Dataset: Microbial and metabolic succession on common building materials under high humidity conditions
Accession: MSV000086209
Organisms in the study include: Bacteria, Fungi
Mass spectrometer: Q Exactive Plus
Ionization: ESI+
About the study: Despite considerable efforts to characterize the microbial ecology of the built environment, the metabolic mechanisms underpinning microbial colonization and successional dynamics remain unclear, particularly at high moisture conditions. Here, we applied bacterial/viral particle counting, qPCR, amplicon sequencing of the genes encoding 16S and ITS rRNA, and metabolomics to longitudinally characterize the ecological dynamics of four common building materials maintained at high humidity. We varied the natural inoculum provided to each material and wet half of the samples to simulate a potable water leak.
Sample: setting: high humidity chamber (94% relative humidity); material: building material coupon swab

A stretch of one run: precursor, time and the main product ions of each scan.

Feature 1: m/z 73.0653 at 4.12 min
50.6385 | 92
52.2221 | 66
55.0548 | 380
63.6843 | 85
66.8730 | 80
67.3680 | 70
73.0652 | 999

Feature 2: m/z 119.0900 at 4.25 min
56.9428 | 77
57.0703 | 21
72.9376 | 181
78.9975 | 82
90.9478 | 178
91.0545 | 999
97.0077 | 39
102.0131 | 66

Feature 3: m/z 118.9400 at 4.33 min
56.9428 | 53
72.9377 | 179
78.9975 | 55
90.9479 | 131
91.0545 | 999
92.0578 | 28
97.0078 | 25
102.0131 | 24
118.9427 | 31

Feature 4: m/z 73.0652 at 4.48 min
55.0549 | 410
68.8364 | 202
73.0653 | 999

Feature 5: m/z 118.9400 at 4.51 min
56.9427 | 73
72.9377 | 178
78.9974 | 59
90.9479 | 169
91.0546 | 999
92.0579 | 24
97.0080 | 31
100.1120 | 24
102.0132 | 32
118.9428 | 64

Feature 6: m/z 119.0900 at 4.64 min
56.9429 | 26
72.9377 | 130
78.9977 | 32
90.9480 | 133
91.0545 | 999
92.0580 | 41
97.0082 | 34
102.0134 | 42

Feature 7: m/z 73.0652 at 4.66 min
52.2163 | 139
55.0548 | 236
56.3625 | 113
57.1359 | 133
73.0653 | 999

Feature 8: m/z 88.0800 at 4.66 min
52.9778 | 45
70.0656 | 263
72.0448 | 122
72.9173 | 47
88.0760 | 999

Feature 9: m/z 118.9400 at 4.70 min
56.9430 | 27
72.9375 | 193
78.9975 | 30
79.0546 | 23
90.9480 | 110
91.0545 | 999
97.0079 | 36
100.1126 | 26
102.0131 | 31
118.9431 | 41

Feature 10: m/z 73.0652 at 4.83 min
55.0548 | 223
60.2631 | 104
62.0138 | 93
73.0652 | 999

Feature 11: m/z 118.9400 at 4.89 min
56.9428 | 29
72.9377 | 174
90.9480 | 131
91.0545 | 999
97.0079 | 21
100.1125 | 33
102.0132 | 35
118.9427 | 30

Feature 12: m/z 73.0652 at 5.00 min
53.9611 | 63
55.0549 | 455
66.4561 | 53
71.1370 | 57
73.0652 | 999

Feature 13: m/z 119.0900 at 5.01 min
56.9428 | 78
57.0705 | 21
72.9375 | 219
78.9974 | 94
90.9479 | 138
91.0545 | 999
97.0080 | 34
102.0131 | 38
113.9339 | 21

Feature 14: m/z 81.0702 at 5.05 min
79.0546 | 637
81.0703 | 999

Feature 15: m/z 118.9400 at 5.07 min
56.9429 | 35
72.9376 | 182
78.9976 | 68
90.9480 | 148
91.0545 | 999
97.0077 | 23
100.1124 | 21
102.0131 | 39
113.0963 | 21
118.9431 | 37

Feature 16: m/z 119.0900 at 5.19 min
56.9427 | 56
72.9375 | 211
74.9533 | 28
78.9973 | 28
90.9480 | 119
91.0544 | 999
97.0082 | 26
102.0133 | 46

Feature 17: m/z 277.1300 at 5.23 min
105.0183 | 43
111.0080 | 34
114.0913 | 66
115.0389 | 184
129.0181 | 147
133.0493 | 102
139.0026 | 39
157.0492 | 999
158.0522 | 60
253.8804 | 41

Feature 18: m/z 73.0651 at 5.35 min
54.1751 | 155
59.3640 | 156
73.0654 | 999

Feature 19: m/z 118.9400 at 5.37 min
56.9429 | 94
56.9658 | 24
72.9375 | 226
78.9975 | 33
79.0548 | 28
90.9480 | 171
91.0546 | 999
92.0576 | 28
102.0133 | 49
118.9430 | 36

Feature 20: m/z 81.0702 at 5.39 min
79.0546 | 786
81.0703 | 999

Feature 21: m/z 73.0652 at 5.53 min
50.6385 | 146
51.9721 | 130
53.4337 | 136
55.0548 | 307
61.9226 | 131
63.1242 | 120
73.0652 | 999
73.0690 | 156

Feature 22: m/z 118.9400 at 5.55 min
56.9429 | 81
72.9377 | 256
78.9976 | 27
90.9481 | 190
91.0546 | 999
97.0079 | 24
102.0133 | 84
118.9430 | 77

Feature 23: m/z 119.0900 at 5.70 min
56.9428 | 42
57.0704 | 20
72.9376 | 180
78.9976 | 45
79.0545 | 24
90.9480 | 205
91.0545 | 999
102.0130 | 27

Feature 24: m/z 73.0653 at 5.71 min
55.0548 | 315
56.0502 | 82
60.5697 | 53
62.3560 | 73
62.9062 | 71
65.9366 | 68
73.0653 | 999

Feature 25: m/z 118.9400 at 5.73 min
56.9428 | 68
72.9376 | 179
78.9974 | 70
79.0546 | 28
90.9478 | 112
91.0545 | 999
92.0579 | 25
97.0078 | 34
102.0132 | 40
118.9427 | 36

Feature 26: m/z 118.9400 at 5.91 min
56.9427 | 22
72.9377 | 161
78.9974 | 64
90.9481 | 92
91.0546 | 999
92.0577 | 25
97.0080 | 24
100.1123 | 30
102.0132 | 32
118.9429 | 35

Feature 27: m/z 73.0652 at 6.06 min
54.7671 | 112
55.0547 | 244
64.2659 | 128
65.5590 | 141
67.1202 | 119
71.4396 | 126
73.0653 | 999

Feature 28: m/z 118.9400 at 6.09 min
59.0498 | 30
63.8905 | 23
72.9378 | 216
90.9482 | 147
91.0546 | 999
102.0132 | 36
115.1035 | 25
118.9433 | 25

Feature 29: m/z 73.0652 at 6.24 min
55.0549 | 522
56.0502 | 113
57.0706 | 69
62.6890 | 68
69.0099 | 63
73.0653 | 999

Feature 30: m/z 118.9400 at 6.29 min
56.9427 | 27
58.0655 | 22
72.9204 | 28
72.9377 | 210
78.9975 | 45
90.1205 | 21
90.9480 | 124
91.0545 | 999
102.0133 | 31
118.9427 | 29

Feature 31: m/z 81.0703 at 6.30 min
53.0393 | 60
79.0546 | 846
81.0702 | 999

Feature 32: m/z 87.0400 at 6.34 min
59.0496 | 208
60.0811 | 128
70.0656 | 999
72.9377 | 220

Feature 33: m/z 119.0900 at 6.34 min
72.9377 | 130
78.9976 | 49
90.9482 | 119
91.0545 | 999
92.0579 | 29
97.0078 | 33
102.0134 | 85
113.9323 | 22

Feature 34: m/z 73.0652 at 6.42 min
50.6375 | 169
51.4864 | 138
55.0548 | 239
73.0653 | 999

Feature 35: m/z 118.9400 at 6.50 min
72.9376 | 62
90.9482 | 82
91.0546 | 999
92.0577 | 33
102.0134 | 30

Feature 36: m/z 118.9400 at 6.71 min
72.9376 | 94
75.0265 | 20
78.9974 | 71
90.9481 | 86
91.0545 | 999
97.0085 | 22
100.1122 | 26
102.0129 | 28

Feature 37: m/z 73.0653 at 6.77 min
50.2913 | 129
52.5706 | 131
55.0548 | 185
56.0501 | 144
56.4774 | 140
60.5751 | 149
73.0653 | 999

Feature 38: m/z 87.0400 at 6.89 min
56.9653 | 174
59.0497 | 189
60.0814 | 204
70.0657 | 999

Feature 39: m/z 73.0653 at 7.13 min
53.5256 | 58
55.0549 | 157
56.0502 | 141
68.7264 | 61
73.0654 | 999

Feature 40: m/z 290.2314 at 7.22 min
119.0857 | 78
120.0889 | 69
123.0439 | 463
125.9958 | 34
139.0386 | 999
147.0440 | 77
161.0603 | 43
165.0546 | 139
203.8688 | 37
207.0648 | 166

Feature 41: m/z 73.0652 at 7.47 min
55.0549 | 130
56.4677 | 84
73.0653 | 999

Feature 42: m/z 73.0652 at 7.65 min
58.6500 | 147
66.4915 | 163
69.7339 | 147
73.0653 | 999

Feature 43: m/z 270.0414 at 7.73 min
81.0704 | 43
83.0864 | 34
95.0855 | 35
147.0802 | 35
185.0260 | 32
211.0424 | 60
229.0149 | 240
247.0258 | 999
247.0501 | 35
248.0295 | 105

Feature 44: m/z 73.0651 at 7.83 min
50.9848 | 83
51.1519 | 69
53.3961 | 75
53.4297 | 82
55.0549 | 105
56.0502 | 125
59.0140 | 82
59.2410 | 67
60.2615 | 76
73.0654 | 999

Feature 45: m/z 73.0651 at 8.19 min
50.6371 | 118
56.0499 | 187
57.4524 | 105
66.3314 | 128
73.0651 | 999

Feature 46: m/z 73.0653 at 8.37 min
50.5375 | 139
50.6264 | 168
60.5385 | 132
64.6032 | 143
73.0652 | 999

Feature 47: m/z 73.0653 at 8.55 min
52.5933 | 161
56.3448 | 118
73.0653 | 999

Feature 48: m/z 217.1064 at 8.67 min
69.0704 | 620
83.0496 | 178
97.1013 | 450
107.0857 | 229
111.0440 | 570
111.1169 | 350
125.0959 | 522
155.0698 | 999
173.0805 | 838
217.1051 | 869

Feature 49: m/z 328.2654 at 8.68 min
75.0265 | 999
93.0369 | 317
98.9843 | 393
117.0729 | 220
149.0231 | 50
201.0901 | 54
283.1678 | 71
286.2184 | 122
304.2290 | 184
328.2625 | 58

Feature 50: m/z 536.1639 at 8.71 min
73.0473 | 88
97.0627 | 59
149.0444 | 441
167.0546 | 125
239.0915 | 73
257.7195 | 77
281.0513 | 453
299.0596 | 999
342.8673 | 78
344.9749 | 294

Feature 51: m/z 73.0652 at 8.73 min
72.3666 | 136
72.4485 | 150
73.0288 | 154
73.0653 | 999

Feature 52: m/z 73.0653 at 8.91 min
53.2056 | 148
60.2624 | 195
66.8367 | 131
73.0652 | 999

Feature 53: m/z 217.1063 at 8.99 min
69.0704 | 621
83.0495 | 345
89.0600 | 137
101.0601 | 117
111.0441 | 575
111.1168 | 388
155.0698 | 999
173.0805 | 958
199.0956 | 72
217.1052 | 784

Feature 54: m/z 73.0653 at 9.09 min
54.8076 | 111
56.0501 | 207
73.0653 | 999

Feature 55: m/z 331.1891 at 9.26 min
81.0704 | 416
91.0546 | 912
95.0859 | 349
98.9844 | 519
109.1013 | 340
149.0230 | 378
203.1060 | 999
267.1736 | 332
285.1837 | 786
331.1873 | 580

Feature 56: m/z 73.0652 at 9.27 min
54.7127 | 174
55.4861 | 156
60.2638 | 187
63.7866 | 162
73.0652 | 999

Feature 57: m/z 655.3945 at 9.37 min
253.1936 | 20
321.1809 | 999
322.1843 | 125
339.1903 | 194
463.4052 | 21

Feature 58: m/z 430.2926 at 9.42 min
97.0667 | 62
98.9838 | 91
114.0911 | 999
115.0754 | 132
135.1020 | 80
149.0235 | 158
155.1055 | 63
208.1804 | 81
317.2107 | 123
413.8112 | 82

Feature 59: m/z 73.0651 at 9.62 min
50.4884 | 95
50.6387 | 140
51.0689 | 94
57.4888 | 93
73.0652 | 999

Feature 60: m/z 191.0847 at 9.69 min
59.0499 | 112
70.9508 | 8
72.9185 | 10
101.0602 | 11
119.0488 | 46
149.0230 | 147
150.0262 | 247
151.0278 | 11
179.1710 | 11
191.0850 | 999

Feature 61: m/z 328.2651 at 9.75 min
75.0265 | 999
93.0369 | 312
98.9844 | 75
117.0729 | 214
265.1580 | 146
267.1743 | 52
283.1682 | 254
286.2191 | 117
304.2292 | 175
311.1625 | 77

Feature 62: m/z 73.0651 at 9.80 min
51.4922 | 156
51.6185 | 125
53.0969 | 133
70.4416 | 136
73.0652 | 999

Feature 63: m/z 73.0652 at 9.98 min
50.2227 | 86
51.5302 | 124
73.0653 | 999

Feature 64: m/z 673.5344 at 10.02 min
75.0266 | 999
93.0369 | 306
117.0730 | 422
286.2195 | 143
304.2299 | 252
305.2285 | 37
328.2664 | 78
347.0822 | 22
349.9792 | 24
455.7661 | 33

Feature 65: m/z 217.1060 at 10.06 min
69.0704 | 545
83.0496 | 229
89.0602 | 77
101.0599 | 97
111.0441 | 420
111.1169 | 347
148.8138 | 77
155.0698 | 999
173.0803 | 974
217.1052 | 874

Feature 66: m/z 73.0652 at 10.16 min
50.5309 | 185
56.0500 | 188
61.0324 | 190
73.0652 | 999

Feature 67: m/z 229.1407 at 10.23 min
95.0857 | 158
95.1305 | 75
109.1016 | 101
120.0807 | 71
146.9556 | 73
148.8193 | 82
181.9783 | 70
229.1398 | 999

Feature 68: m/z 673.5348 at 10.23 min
75.0266 | 999
93.0369 | 336
117.0730 | 374
119.0706 | 23
286.2194 | 92
304.2306 | 285
328.2653 | 115
529.4194 | 24
645.5011 | 29
647.8234 | 25

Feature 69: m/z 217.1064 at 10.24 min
55.0550 | 43
69.0704 | 414
71.0862 | 42
83.0496 | 102
111.0439 | 457
111.1171 | 249
155.0696 | 755
173.0803 | 652
217.1050 | 999

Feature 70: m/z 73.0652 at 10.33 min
52.4143 | 150
59.6632 | 142
61.2974 | 118
73.0652 | 999

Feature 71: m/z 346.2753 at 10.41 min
75.0265 | 999
93.0369 | 248
117.0729 | 205
187.1109 | 34
230.2105 | 39
242.2287 | 44
286.2187 | 421
287.2214 | 71
304.2292 | 460
305.2317 | 69

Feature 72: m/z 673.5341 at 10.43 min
75.0266 | 999
93.0370 | 297
117.0730 | 407
286.2186 | 155
304.2296 | 260
328.2648 | 116
360.2392 | 37

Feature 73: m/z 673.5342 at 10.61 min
75.0266 | 999
93.0369 | 269
117.0729 | 359
286.2189 | 144
304.2294 | 219
328.2662 | 89
360.2370 | 38

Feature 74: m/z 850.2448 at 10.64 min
73.0474 | 808
91.0576 | 298
149.0449 | 242
223.0642 | 289
268.9778 | 340
281.0500 | 247
285.0090 | 708
299.0606 | 596
355.0685 | 999
359.0266 | 658

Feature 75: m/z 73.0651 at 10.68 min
50.6377 | 253
55.9246 | 209
69.4581 | 182
73.0653 | 999

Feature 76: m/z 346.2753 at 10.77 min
75.0265 | 999
76.0260 | 33
93.0368 | 269
117.0729 | 200
230.2105 | 43
242.2286 | 47
286.2185 | 474
287.2209 | 67
304.2290 | 496
305.2316 | 83

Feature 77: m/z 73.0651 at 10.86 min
51.4888 | 315
62.1125 | 327
64.9821 | 342
73.0653 | 999

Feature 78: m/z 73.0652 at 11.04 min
50.6377 | 241
51.4907 | 295
51.8214 | 186
53.4166 | 237
60.2627 | 262
67.6002 | 241
73.0653 | 999

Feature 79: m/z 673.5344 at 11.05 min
75.0265 | 999
93.0368 | 252
117.0729 | 404
286.2195 | 122
304.2292 | 225
328.2655 | 102

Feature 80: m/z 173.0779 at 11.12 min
94.0223 | 62
100.1122 | 123
109.1013 | 142
111.0447 | 103
148.8154 | 83
173.0778 | 999

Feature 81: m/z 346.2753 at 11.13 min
75.0266 | 999
76.0261 | 32
93.0369 | 264
117.0730 | 192
230.2105 | 45
242.2293 | 53
286.2188 | 443
287.2216 | 68
304.2292 | 501
305.2318 | 85

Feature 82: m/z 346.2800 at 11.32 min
75.0265 | 999
76.0260 | 29
93.0368 | 263
117.0729 | 330
230.2104 | 54
242.2296 | 24
286.2185 | 591
287.2206 | 89
304.2290 | 707
305.2311 | 108

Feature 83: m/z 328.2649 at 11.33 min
75.0265 | 999
93.0368 | 355
98.9843 | 132
117.0730 | 191
286.2184 | 102
304.2294 | 188
305.2314 | 46

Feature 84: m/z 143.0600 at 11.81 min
69.0454 | 498
69.0485 | 62
75.0266 | 148
98.9758 | 70
143.0632 | 999

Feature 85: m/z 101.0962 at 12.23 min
59.0609 | 999
64.0611 | 156
74.0965 | 188
84.0897 | 198

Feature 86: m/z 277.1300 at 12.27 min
105.0181 | 30
115.0390 | 162
119.0738 | 26
129.0183 | 185
133.0495 | 58
157.0491 | 999
185.0453 | 34
212.7846 | 29
238.1850 | 32

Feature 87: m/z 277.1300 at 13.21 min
54.9356 | 38
90.0215 | 59
115.0390 | 175
129.0181 | 187
133.0499 | 54
157.0490 | 999
191.0235 | 51
236.8873 | 46
237.1046 | 54

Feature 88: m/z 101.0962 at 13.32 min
50.8516 | 123
59.0609 | 999
69.4634 | 145
74.0969 | 216
74.7046 | 133
79.8793 | 176
87.4994 | 189
97.5968 | 170

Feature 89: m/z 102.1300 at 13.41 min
64.0202 | 28
74.0968 | 156
90.0213 | 40
102.1278 | 999

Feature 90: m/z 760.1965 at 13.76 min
73.0473 | 752
91.0578 | 250
223.0630 | 470
225.0436 | 233
268.9787 | 398
281.0505 | 242
285.0089 | 999
299.0602 | 451
355.0677 | 976
359.0268 | 192

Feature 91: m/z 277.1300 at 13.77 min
87.0083 | 37
105.0185 | 37
114.0916 | 44
115.0392 | 166
129.0182 | 156
133.0496 | 62
139.0020 | 39
157.0492 | 999
250.7903 | 29
271.2813 | 35

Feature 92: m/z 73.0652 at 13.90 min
62.9282 | 179
73.0653 | 999

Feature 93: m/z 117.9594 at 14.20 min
58.0656 | 257
59.0497 | 311
75.0266 | 278
76.9334 | 929
89.0599 | 368
91.0544 | 999
100.1121 | 905
117.9593 | 210

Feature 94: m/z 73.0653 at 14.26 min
50.6384 | 107
52.2530 | 111
56.0500 | 125
56.0840 | 98
69.6899 | 124
73.0652 | 999

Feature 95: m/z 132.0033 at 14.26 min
72.9376 | 120
78.9994 | 52
88.0045 | 999
89.0022 | 378
97.0097 | 519
98.0074 | 210
98.9615 | 69
113.9636 | 115
115.9640 | 935
117.9594 | 345

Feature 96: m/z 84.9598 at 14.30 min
64.0813 | 701
66.0574 | 826
67.0170 | 841
67.0548 | 999

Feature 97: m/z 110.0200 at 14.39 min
69.0703 | 22
72.9376 | 180
77.9991 | 61
79.0182 | 25
87.0043 | 999
88.0044 | 116
89.0022 | 21
90.9478 | 66
96.0094 | 161
97.0096 | 73

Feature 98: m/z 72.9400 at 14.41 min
52.4844 | 381
55.0548 | 999
72.9375 | 878

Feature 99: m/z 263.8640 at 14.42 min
105.0335 | 126
113.9639 | 156
137.9636 | 101
191.0358 | 999
198.9289 | 95
217.0513 | 875
222.9073 | 165
235.0618 | 879
236.0654 | 135
240.9380 | 296

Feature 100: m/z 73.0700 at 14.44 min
50.1923 | 489
50.4996 | 444
55.0550 | 999
56.0501 | 659

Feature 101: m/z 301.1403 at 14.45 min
206.8870 | 351
208.8827 | 294
218.8663 | 322
219.8982 | 134
224.8975 | 159
226.8927 | 161
236.8771 | 999
237.9086 | 258
254.8874 | 502
301.1408 | 138

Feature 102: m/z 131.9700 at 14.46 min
72.9376 | 999
88.0045 | 590
89.0022 | 233
90.9479 | 247
97.0097 | 269
98.0074 | 119
113.9636 | 779
115.9639 | 531
117.9594 | 200
131.9738 | 74

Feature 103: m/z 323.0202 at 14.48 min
105.0337 | 131
149.0231 | 999
201.8649 | 114
203.8653 | 155
221.8748 | 143
223.0054 | 118
224.9280 | 95
257.8746 | 102
279.0299 | 313
280.9042 | 106

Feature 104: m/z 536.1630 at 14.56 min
73.0473 | 112
149.0447 | 439
167.0551 | 135
223.0653 | 72
281.0506 | 402
299.0614 | 999
300.0630 | 81
344.9752 | 270
365.2582 | 73
497.6805 | 73

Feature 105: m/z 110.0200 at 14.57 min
69.0704 | 29
72.9376 | 199
77.9992 | 98
87.0043 | 999
88.0045 | 100
90.9480 | 79
96.0095 | 103
97.0097 | 54

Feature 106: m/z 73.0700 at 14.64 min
55.0550 | 999
56.0500 | 950
59.1951 | 798

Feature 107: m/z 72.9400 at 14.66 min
55.0549 | 999
55.3463 | 407
55.5886 | 387
72.9377 | 592

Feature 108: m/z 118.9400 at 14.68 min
72.9377 | 89
78.9976 | 35
90.9483 | 69
91.0545 | 999
92.0575 | 30
97.0085 | 37
100.1125 | 31
102.0134 | 76
113.9639 | 62
118.9432 | 28

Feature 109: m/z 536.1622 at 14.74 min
73.0473 | 89
79.9961 | 65
149.0448 | 383
167.0554 | 91
191.0560 | 60
281.0505 | 446
299.0609 | 999
300.0632 | 62
344.9767 | 97
442.7473 | 73

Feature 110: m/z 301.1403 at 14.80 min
206.8884 | 257
208.8831 | 328
218.8672 | 290
224.8985 | 116
226.8936 | 210
236.8776 | 999
237.9082 | 110
254.8883 | 456
255.8819 | 84
301.1405 | 230

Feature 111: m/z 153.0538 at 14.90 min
72.9376 | 376
90.9480 | 101
109.1011 | 32
113.9636 | 999
114.9661 | 22
131.9739 | 94

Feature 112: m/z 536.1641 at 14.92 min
73.0471 | 85
148.8128 | 65
149.0448 | 363
167.0548 | 125
281.0491 | 452
299.0607 | 999
300.0646 | 125
344.9768 | 214
359.0293 | 66
455.7449 | 68

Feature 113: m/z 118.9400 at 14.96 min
72.9377 | 73
88.0045 | 23
90.9480 | 22
91.0545 | 999
100.1124 | 32
102.0133 | 27
113.9633 | 24

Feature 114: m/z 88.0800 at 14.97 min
56.9655 | 56
60.0813 | 32
70.0656 | 207
72.0449 | 180
88.0761 | 999

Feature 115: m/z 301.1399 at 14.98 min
206.8869 | 392
208.8831 | 310
218.8671 | 178
219.8980 | 73
226.8936 | 99
236.8770 | 999
237.9077 | 88
250.8916 | 73
254.8880 | 535
301.1404 | 114

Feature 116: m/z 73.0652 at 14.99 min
55.0549 | 136
56.0502 | 105
58.5925 | 92
60.2637 | 96
62.6654 | 88
62.6874 | 94
73.0652 | 999

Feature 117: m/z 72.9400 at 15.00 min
50.3183 | 295
55.0549 | 799
56.0501 | 401
72.9376 | 999
